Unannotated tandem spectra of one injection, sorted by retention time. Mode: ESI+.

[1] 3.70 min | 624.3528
622.0290:100 540.0058:12 477.9890:4 558.0162:4 475.9928:2 393.9718:2 455.9872:2 413.9767:1 415.9720:1 541.0078:1 331.9528:1

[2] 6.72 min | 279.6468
184.0736:100 124.9998:55 136.9319:30 240.0996:28 162.9460:28 104.1081:26 180.9597:21 147.0443:20 198.9684:19 154.9397:15 86.0959:14 112.9900:14 172.9533:14 139.0287:13

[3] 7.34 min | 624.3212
622.0291:100 540.0067:11 477.9898:4 558.0162:4 283.0186:3 475.9953:3 341.3056:3 393.9703:2 443.2549:2 455.9873:2 624.3188:2 541.0103:2 415.9722:2 265.0078:1

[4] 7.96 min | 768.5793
184.0732:100 627.5349:20 341.3052:11 628.5384:8 185.0755:8 768.5891:6 203.1812:2 342.3100:2 766.4717:2 86.0963:2 629.5386:2 124.9996:1 267.2666:1 186.0772:1

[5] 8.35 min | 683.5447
353.2674:100 184.0725:38 354.2697:23 351.2538:4

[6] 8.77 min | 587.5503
587.5508:100 264.2709:7 184.0730:3

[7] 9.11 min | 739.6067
381.2979:100 184.0734:34 382.3015:24 383.3036:3 599.5042:2 185.0762:1

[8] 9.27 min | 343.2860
184.0727:100 264.2683:52 124.9993:24 265.2731:15 236.2376:7 86.0967:4 341.3946:4 185.0801:4

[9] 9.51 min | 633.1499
633.1512:100 357.0685:22 223.0627:10 355.0705:7 301.0620:7 358.0681:6 207.0350:5 356.0681:5 300.0621:5 285.0095:5 299.0594:5 225.0545:4 282.0519:3 287.0022:3

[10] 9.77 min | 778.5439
184.0731:100 387.2894:13 146.9816:11 778.5385:9 595.4706:6 719.4655:5 185.0758:4 388.2931:4 573.4872:3 599.5034:2 720.4670:2 596.4722:2 723.4908:2 124.9997:2

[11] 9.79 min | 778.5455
184.0732:100 387.2894:14 146.9818:11 778.5381:8 719.4635:6 595.4711:5 185.0761:5 388.2926:4 720.4672:3 596.4736:3 573.4889:3 392.2939:2 599.4981:2 86.0969:2

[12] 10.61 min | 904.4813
305.9803:100 904.4772:52 306.9824:19 283.0203:12 307.9799:8 303.9890:7 602.2565:6 184.0726:5 902.4712:4 289.9747:4 304.9868:3 146.9751:3 647.5012:3 469.1385:3

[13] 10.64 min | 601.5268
601.5277:100 557.5139:3

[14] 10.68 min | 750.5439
184.0730:100 359.2565:20 748.5261:14 705.4846:12 164.0088:11 361.2756:10 185.0771:9 392.2891:8 706.4878:8 611.5391:6 750.5392:5 120.9669:5 307.3012:5 387.2888:4

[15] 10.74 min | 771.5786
184.0731:100 627.5356:36 628.5395:23 341.3060:15 629.5452:8 185.0760:8 768.5857:3 342.3093:3 330.2769:3 630.5535:2 267.2674:2 203.1786:2 186.0780:2 125.0001:2

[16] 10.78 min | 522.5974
522.5981:100 184.0737:47 381.3282:8 86.0985:4 185.0745:3

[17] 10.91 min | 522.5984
522.5979:100 184.0737:20 381.3233:4 298.3466:4

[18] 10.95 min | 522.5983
522.5980:100 184.0733:19 298.3454:3 185.0728:3 270.3152:2

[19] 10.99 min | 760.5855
184.0728:100 703.4673:12 623.5012:10 185.0754:10 146.9827:8 760.5830:5 704.4734:3 387.2951:3 757.5613:2 279.2683:2 124.9994:2 757.5970:2 186.0771:2 758.5641:2

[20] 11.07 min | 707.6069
707.6069:100 184.0729:5 705.5909:2 185.0753:1

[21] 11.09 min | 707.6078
707.6067:100 184.0729:17 705.5930:9 185.0787:1

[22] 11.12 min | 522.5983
522.5970:100 184.0738:20 283.2663:3 185.0773:3 298.3425:3

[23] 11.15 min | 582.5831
582.5826:100 298.3085:85 311.2935:64 299.3129:17 312.2965:11 579.6714:9 316.3233:8

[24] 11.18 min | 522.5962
522.5967:100 184.0747:16 283.2660:3

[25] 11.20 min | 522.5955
522.5967:100 184.0737:14 270.2772:4 177.0540:3 270.3155:3 283.2670:2

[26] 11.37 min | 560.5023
560.5046:100 557.3042:2

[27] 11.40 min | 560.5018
560.5038:100 262.2523:43

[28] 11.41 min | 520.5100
184.0726:100 264.2670:49 517.3668:38 282.2788:25

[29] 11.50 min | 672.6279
672.6282:100 184.0736:9 670.6016:8 312.2974:6 669.4019:4

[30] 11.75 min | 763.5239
184.0728:100 101.0710:56 703.4686:22 627.5363:22 146.9815:19 341.3043:8 704.4742:8 279.2675:7 705.4797:5 125.0003:5 102.0763:5 623.4984:5 185.0770:4 86.0969:4

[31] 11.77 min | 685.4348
685.4354:100

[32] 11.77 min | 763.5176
101.0709:100 184.0727:54 627.5338:13 146.9808:12 703.4661:11 704.4679:5 579.4741:3 341.3064:3 102.0740:3 705.4816:3 185.0726:3 623.5071:3 98.0714:2 760.5853:2

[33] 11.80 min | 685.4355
685.4356:100

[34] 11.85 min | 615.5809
615.5809:100 615.7105:1

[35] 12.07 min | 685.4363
685.4360:100 615.4952:46 616.4992:25 617.5051:9 181.0898:3

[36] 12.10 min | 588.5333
588.5333:100 585.5368:1

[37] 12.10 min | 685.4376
685.4355:100 615.4932:62 616.4995:24 617.4991:6

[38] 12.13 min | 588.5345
588.5348:100 587.5479:25 587.4013:2

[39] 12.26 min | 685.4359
685.4358:100 152.9684:5 311.2900:5

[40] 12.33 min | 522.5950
522.5977:100 283.2620:21 270.2786:18 268.3006:6 284.2673:4 288.2857:4 184.0724:3 173.9861:3

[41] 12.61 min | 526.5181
283.2614:100 270.2794:76 526.5186:74 523.6016:39 284.2644:22 271.2820:17 288.2888:9 524.6048:8 381.3315:3 88.0754:3

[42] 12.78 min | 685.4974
617.5126:100 618.5147:28 619.5279:8 90.9764:6

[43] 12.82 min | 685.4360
685.4357:100 617.5129:32 618.5140:8 311.2894:5

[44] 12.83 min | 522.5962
522.5969:100 270.2797:27 283.2628:20 184.0723:5 298.3456:3 351.1807:3 271.2802:3

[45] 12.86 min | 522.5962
522.5980:100 270.2783:23 283.2617:20 184.0722:3

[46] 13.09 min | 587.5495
587.5478:100 152.9644:1

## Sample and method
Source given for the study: food metagenome
Acquired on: maXis
Method: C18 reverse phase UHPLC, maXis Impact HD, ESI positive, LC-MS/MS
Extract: ethanol-water (19:1)
Material: bovine Marchigiana
Dataset: GFOP - Food - Italy - Italy plate1
